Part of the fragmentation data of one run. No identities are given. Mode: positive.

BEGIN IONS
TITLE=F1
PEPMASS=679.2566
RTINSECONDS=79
365.138 999
337.105 751
366.142 274
338.111 166
339.108 70
367.139 66
414.870 40
487.930 39
265.139 38
274.907 38
497.144 38
395.260 36
537.995 33
END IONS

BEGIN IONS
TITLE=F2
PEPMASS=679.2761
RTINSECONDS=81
365.136 999
337.106 665
366.138 304
243.097 90
338.107 83
367.137 79
366.097 61
149.059 55
554.714 52
475.035 46
404.461 42
535.070 42
582.059 40
611.190 40
474.346 38
339.656 37
342.959 34
634.939 34
212.985 33
625.017 33
590.911 32
320.861 30
336.963 30
359.245 30
388.816 30
393.024 30
603.857 30
END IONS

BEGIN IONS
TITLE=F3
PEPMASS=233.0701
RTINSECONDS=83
105.032 999
209.065 896
197.012 564
215.025 487
218.072 350
185.028 299
210.068 299
210.936 273
119.974 256
134.968 248
210.088 239
221.055 239
178.999 213
100.991 205
187.032 196
199.009 196
227.962 196
161.994 179
222.944 179
188.073 171
209.011 171
229.995 171
190.965 162
167.106 154
209.957 137
END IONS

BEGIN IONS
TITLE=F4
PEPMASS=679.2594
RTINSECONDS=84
365.135 999
337.105 520
366.139 153
338.112 119
339.128 40
364.933 35
607.055 35
244.015 32
623.782 32
END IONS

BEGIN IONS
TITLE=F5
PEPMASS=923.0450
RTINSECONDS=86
789.983 999
677.974 775
247.934 326
321.927 290
565.959 268
790.994 230
250.912 223
453.944 158
678.977 123
433.941 118
675.992 113
566.946 112
657.972 101
339.942 95
342.921 94
319.934 82
227.925 78
655.973 78
248.912 76
451.962 74
229.920 68
329.979 66
543.964 64
563.966 62
299.937 60
230.917 57
166.024 55
545.962 51
END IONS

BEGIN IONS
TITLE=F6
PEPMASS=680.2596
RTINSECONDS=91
365.134 999
337.105 347
366.138 267
338.111 44
436.443 34
498.828 33
504.513 33
END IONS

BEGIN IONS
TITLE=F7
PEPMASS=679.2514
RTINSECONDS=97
365.134 999
337.105 780
366.141 293
338.114 204
420.465 60
339.106 46
364.755 39
263.093 37
243.064 35
219.016 33
415.055 33
374.803 31
574.796 30
END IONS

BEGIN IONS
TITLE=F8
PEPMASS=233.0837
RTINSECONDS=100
105.034 999
209.065 999
215.026 398
160.988 328
211.041 273
205.235 258
227.236 242
155.112 234
171.034 195
161.059 187
203.999 172
106.036 148
189.040 140
205.118 140
208.949 140
226.970 133
END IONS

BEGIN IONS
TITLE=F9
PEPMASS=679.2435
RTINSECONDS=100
365.135 999
337.103 509
366.138 149
338.116 84
367.148 79
365.085 50
139.039 32
440.923 31
END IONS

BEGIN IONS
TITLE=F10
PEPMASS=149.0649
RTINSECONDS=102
105.033 999
106.034 159
132.006 141
126.984 137
105.008 124
102.971 115
131.026 106
77.038 93
END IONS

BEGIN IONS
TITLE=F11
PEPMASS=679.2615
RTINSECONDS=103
365.136 999
337.104 387
366.140 144
338.108 142
367.145 64
364.156 44
237.029 38
END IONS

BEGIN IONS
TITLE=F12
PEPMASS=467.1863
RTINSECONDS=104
467.192 999
322.080 256
427.467 160
325.074 123
211.115 116
300.965 112
391.081 109
145.068 106
168.984 102
212.056 102
357.998 102
375.211 92
417.991 92
465.206 92
163.000 89
313.066 89
347.018 85
274.142 78
381.182 78
161.020 75
388.840 75
427.113 72
288.926 68
200.091 65
260.914 65
306.147 65
409.881 65
346.009 61
407.051 58
347.045 55
END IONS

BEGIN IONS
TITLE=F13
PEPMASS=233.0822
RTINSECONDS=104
233.079 999
209.067 152
105.031 130
218.049 96
112.048 72
173.048 72
180.003 72
214.945 63
157.054 58
189.128 58
211.013 58
179.982 56
211.043 56
166.950 49
197.114 49
227.008 49
215.019 42
176.095 40
179.001 40
229.918 36
END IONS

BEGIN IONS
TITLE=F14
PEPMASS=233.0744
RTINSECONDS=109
233.075 999
105.032 146
215.020 110
197.011 69
179.008 66
211.086 60
209.066 56
216.111 49
218.067 47
224.973 47
144.074 42
180.909 41
157.963 39
159.097 38
160.989 38
176.026 36
170.898 28
204.899 27
END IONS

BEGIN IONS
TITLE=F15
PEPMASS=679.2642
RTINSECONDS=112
365.135 999
337.105 558
366.140 218
338.108 78
406.958 39
365.076 36
367.157 35
367.100 31
END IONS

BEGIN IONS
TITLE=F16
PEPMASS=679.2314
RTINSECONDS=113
365.135 999
337.103 527
366.138 155
365.061 62
338.105 61
END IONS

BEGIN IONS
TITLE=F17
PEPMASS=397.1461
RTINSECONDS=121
397.151 999
209.076 253
285.068 144
268.063 142
337.099 142
234.085 128
194.084 90
250.879 90
358.043 87
141.047 84
234.068 84
235.091 84
306.111 82
351.070 79
359.110 73
183.033 68
349.956 68
395.140 68
106.038 65
145.098 63
157.018 63
209.046 57
179.071 54
184.985 54
105.036 52
180.059 52
360.076 52
369.835 52
283.032 49
197.012 46
233.090 46
369.018 46
END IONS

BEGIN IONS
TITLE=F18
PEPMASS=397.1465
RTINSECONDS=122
397.147 999
337.107 73
280.243 55
197.012 52
394.362 52
151.073 46
338.105 46
215.015 45
237.104 45
258.964 45
189.048 43
167.072 40
217.020 40
324.081 40
236.093 37
389.099 37
253.102 36
372.094 36
384.020 36
159.992 34
215.054 34
219.064 34
303.082 34
246.119 33
203.967 31
158.033 30
209.058 28
263.100 28
97.065 27
197.075 27
209.078 27
314.780 27
260.918 24
END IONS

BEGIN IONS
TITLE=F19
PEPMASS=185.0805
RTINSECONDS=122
185.079 999
117.980 289
154.058 202
153.059 179
169.086 176
127.038 129
163.946 126
125.061 120
167.034 103
105.047 100
118.969 96
123.081 90
149.083 90
110.036 80
167.062 80
107.088 76
141.051 70
109.094 60
150.100 56
162.964 56
167.112 53
END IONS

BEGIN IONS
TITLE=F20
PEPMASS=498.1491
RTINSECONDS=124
185.080 999
498.147 565
153.054 220
227.092 206
317.120 205
209.079 144
133.051 135
154.059 90
197.080 79
373.255 76
281.105 72
317.085 70
135.047 66
170.053 66
314.084 64
115.037 63
182.054 63
184.068 61
186.082 61
124.995 57
158.988 55
142.063 54
293.101 54
454.136 54
178.998 51
316.052 51
194.050 48
365.155 48
141.091 46
206.055 46
167.061 45
197.241 45
446.091 45
155.034 43
259.019 43
299.117 43
END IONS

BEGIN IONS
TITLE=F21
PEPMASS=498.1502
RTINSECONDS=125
185.080 999
498.153 533
153.055 241
186.083 241
281.096 198
227.092 190
317.089 144
197.081 128
453.131 122
209.085 119
171.091 95
337.102 86
219.015 84
105.035 82
169.048 82
385.090 76
334.096 72
223.056 70
232.066 66
274.075 66
170.998 64
318.130 64
430.454 64
133.045 62
183.098 62
398.153 62
183.060 60
122.035 58
251.128 58
412.445 58
485.457 56
153.025 54
296.100 54
430.113 54
154.066 52
170.053 51
END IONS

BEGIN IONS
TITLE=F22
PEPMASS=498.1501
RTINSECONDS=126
185.082 999
498.152 463
299.120 315
496.172 205
221.077 200
486.123 200
219.104 189
116.042 184
317.081 184
453.171 184
325.285 174
289.027 158
206.057 152
271.083 152
264.096 142
269.138 142
283.155 142
296.882 142
387.074 142
471.110 142
133.045 137
281.111 137
314.872 137
432.865 137
496.207 137
416.126 131
124.988 126
163.035 126
224.063 126
325.052 126
341.089 126
185.034 121
327.056 121
400.099 121
403.117 121
416.097 121
END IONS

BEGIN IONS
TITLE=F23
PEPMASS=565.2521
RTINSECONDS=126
251.124 999
337.104 343
252.124 175
469.084 110
517.125 93
385.101 87
169.090 85
276.006 83
291.052 77
445.970 75
474.083 75
430.048 73
307.052 71
316.010 69
275.062 67
316.119 67
158.995 65
285.060 65
313.958 65
392.030 65
454.051 63
528.050 63
524.101 61
137.059 59
253.122 57
339.014 57
277.959 55
418.085 55
185.082 53
352.885 53
400.945 53
278.913 51
350.028 51
358.277 51
325.979 49
338.106 49
END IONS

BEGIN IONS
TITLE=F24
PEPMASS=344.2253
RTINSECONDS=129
163.075 999
105.032 337
164.077 201
133.087 100
106.036 73
163.032 55
344.225 55
327.196 53
328.202 50
89.061 45
209.074 39
107.047 35
214.991 34
189.006 32
180.950 31
219.017 30
END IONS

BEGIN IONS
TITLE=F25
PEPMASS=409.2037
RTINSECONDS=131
409.202 999
391.189 207
390.120 82
149.058 78
407.076 72
373.760 68
211.097 62
237.032 62
346.050 62
277.008 57
340.878 53
200.011 51
179.001 49
275.167 49
340.100 49
151.028 47
252.008 47
305.977 45
335.028 45
385.014 45
183.952 43
184.097 43
200.130 41
246.117 41
286.026 41
329.102 41
383.090 41
180.033 39
192.881 39
251.115 39
311.185 39
383.261 39
393.183 39
268.017 37
337.068 37
338.009 37
END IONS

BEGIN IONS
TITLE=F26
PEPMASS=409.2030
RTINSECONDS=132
409.206 999
407.190 188
391.186 178
208.027 111
118.084 108
233.068 104
327.138 104
165.063 101
273.135 101
223.010 94
336.193 94
304.105 91
392.183 91
252.930 87
274.093 87
146.107 84
277.198 84
382.128 84
192.026 81
151.112 77
245.116 77
261.028 74
275.126 74
299.926 74
301.069 74
205.093 71
242.937 71
337.192 71
406.869 71
149.058 67
180.008 67
286.179 67
379.161 67
160.991 64
239.049 64
162.884 61
END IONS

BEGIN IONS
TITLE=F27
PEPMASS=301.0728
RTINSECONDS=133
301.071 999
155.071 75
226.028 57
144.095 54
299.122 52
79.022 41
191.084 40
97.064 39
197.092 39
277.075 39
147.084 35
223.049 35
89.023 34
182.116 34
247.084 33
250.139 33
153.056 31
83.049 29
93.069 29
212.869 29
105.021 28
166.008 28
217.067 28
277.044 28
185.050 27
255.087 27
259.055 27
261.058 27
145.041 25
228.123 25
150.983 24
197.112 24
265.209 24
158.183 23
175.109 23
281.236 23
END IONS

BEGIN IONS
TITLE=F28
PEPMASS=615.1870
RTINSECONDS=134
337.104 999
301.073 167
338.104 147
339.114 38
303.075 33
END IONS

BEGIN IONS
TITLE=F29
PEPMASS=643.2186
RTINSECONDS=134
365.134 999
366.135 176
337.106 170
149.063 117
365.060 91
258.042 81
402.913 72
576.088 72
484.129 70
542.954 70
430.111 68
508.697 66
436.040 64
150.063 60
171.990 60
237.076 60
397.110 60
567.018 60
271.071 57
365.092 57
634.178 55
314.228 53
137.025 51
443.657 51
538.074 51
235.087 49
301.069 49
327.150 49
399.093 49
443.999 49
481.060 49
528.980 49
230.118 47
633.075 47
204.085 45
279.081 45
END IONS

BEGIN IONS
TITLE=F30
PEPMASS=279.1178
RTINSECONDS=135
204.044 999
124.087 765
156.011 547
108.043 213
186.034 156
92.050 154
213.113 105
205.046 98
157.012 81
125.088 54
214.114 38
216.132 34
95.060 33
221.134 33
174.024 31
207.040 31
END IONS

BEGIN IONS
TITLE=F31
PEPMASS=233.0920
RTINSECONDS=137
209.063 999
215.023 655
105.033 458
220.070 377
153.038 270
218.070 254
79.059 246
97.064 229
117.092 221
199.028 213
223.090 213
151.115 188
158.999 188
169.001 188
178.995 188
99.043 180
228.959 180
210.071 172
151.039 164
128.062 156
152.035 156
175.032 147
END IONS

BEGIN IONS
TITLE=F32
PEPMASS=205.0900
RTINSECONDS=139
205.092 999
183.077 165
161.102 118
149.094 115
128.952 96
187.095 93
105.035 87
144.063 81
168.066 81
130.063 78
185.051 78
182.994 75
109.064 72
162.990 72
165.115 68
181.948 62
158.996 59
181.031 50
END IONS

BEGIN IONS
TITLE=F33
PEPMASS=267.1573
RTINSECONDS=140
267.157 999
249.118 479
233.114 180
250.098 173
231.142 170
236.125 139
107.050 111
194.008 111
83.086 104
175.076 97
215.021 97
187.079 90
171.079 83
238.939 83
133.104 76
198.947 73
265.007 73
211.080 69
216.029 69
192.864 66
249.861 62
255.909 59
END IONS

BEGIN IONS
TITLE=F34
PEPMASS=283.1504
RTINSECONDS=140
283.151 999
265.142 167
281.137 155
247.139 66
159.081 44
157.102 43
279.088 43
163.076 42
215.026 41
230.049 39
143.095 38
213.977 37
271.079 35
150.980 34
212.098 34
138.102 33
252.111 33
274.232 33
119.062 30
151.078 29
179.108 29
248.165 29
145.054 28
153.072 28
261.059 28
263.118 28
265.089 28
229.120 27
261.005 27
111.118 25
83.084 24
229.163 24
258.909 24
99.045 23
203.959 23
248.138 22
END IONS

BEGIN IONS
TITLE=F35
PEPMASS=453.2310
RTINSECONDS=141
453.230 999
451.209 209
435.230 195
436.219 192
105.032 158
451.173 121
139.029 99
367.999 99
257.021 96
241.098 93
322.228 93
347.052 93
286.116 90
167.070 85
420.492 85
179.005 82
307.132 82
355.113 79
416.055 76
112.085 73
175.079 73
261.104 73
422.995 73
256.934 71
160.986 68
319.104 65
435.173 65
140.074 62
171.058 62
341.249 62
182.150 59
296.100 59
305.072 59
325.050 59
391.075 59
288.925 56
END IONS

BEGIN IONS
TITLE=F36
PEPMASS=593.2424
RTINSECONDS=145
593.244 999
349.108 300
281.139 222
337.104 193
338.107 148
283.146 143
447.182 110
349.075 102
151.081 100
203.020 98
279.122 98
167.006 95
265.136 93
365.134 88
281.091 86
277.078 81
284.158 79
143.002 76
300.988 74
509.145 74
573.089 74
291.134 72
407.055 72
123.044 69
415.200 67
443.132 67
178.996 64
227.088 64
264.936 64
341.391 64
354.040 64
354.152 64
381.170 64
402.176 64
473.060 62
305.097 60
END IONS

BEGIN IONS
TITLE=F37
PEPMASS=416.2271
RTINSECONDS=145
416.232 999
216.120 258
202.111 140
159.065 125
217.132 108
265.087 87
302.146 87
221.031 66
242.148 66
263.028 66
283.019 66
133.074 63
208.994 63
375.096 59
131.004 57
285.060 57
115.037 55
149.060 55
165.068 55
191.030 55
316.045 53
357.087 51
192.883 49
333.091 49
249.115 47
389.108 47
127.039 44
172.951 44
183.050 44
205.020 44
302.083 44
264.889 42
339.199 42
366.096 42
241.104 40
323.060 40
END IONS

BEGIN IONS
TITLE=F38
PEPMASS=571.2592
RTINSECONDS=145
263.150 999
227.130 480
181.122 300
209.120 261
245.140 213
365.134 213
163.110 165
261.105 132
264.149 114
153.088 99
337.106 97
246.146 87
283.147 87
181.054 83
137.124 77
179.002 77
167.136 75
421.890 74
165.127 72
187.064 68
569.201 68
129.052 64
191.105 64
366.128 64
131.087 62
171.092 62
396.665 62
147.131 60
246.017 60
407.063 60
338.105 56
326.170 54
430.169 54
288.925 52
311.063 50
331.053 50
END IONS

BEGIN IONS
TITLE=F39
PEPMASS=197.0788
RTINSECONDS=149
197.080 999
105.033 215
126.070 144
165.188 140
179.006 120
165.054 110
168.067 110
174.968 110
182.057 110
133.100 92
172.945 92
113.056 89
111.981 86
180.073 86
143.085 82
170.120 82
97.978 75
157.997 75
156.970 58
168.981 58
END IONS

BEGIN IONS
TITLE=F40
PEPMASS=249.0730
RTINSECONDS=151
249.071 999
129.070 182
105.033 152
247.084 117
154.172 101
237.055 94
95.086 91
213.048 88
229.036 81
195.100 78
198.953 78
201.051 78
203.009 71
173.103 68
178.997 68
191.108 68
215.026 68
208.077 65
237.137 62
157.971 52
END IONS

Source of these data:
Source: Homo sapiens
Mass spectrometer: maXis
This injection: material: feces
Data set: Danone fermentation study
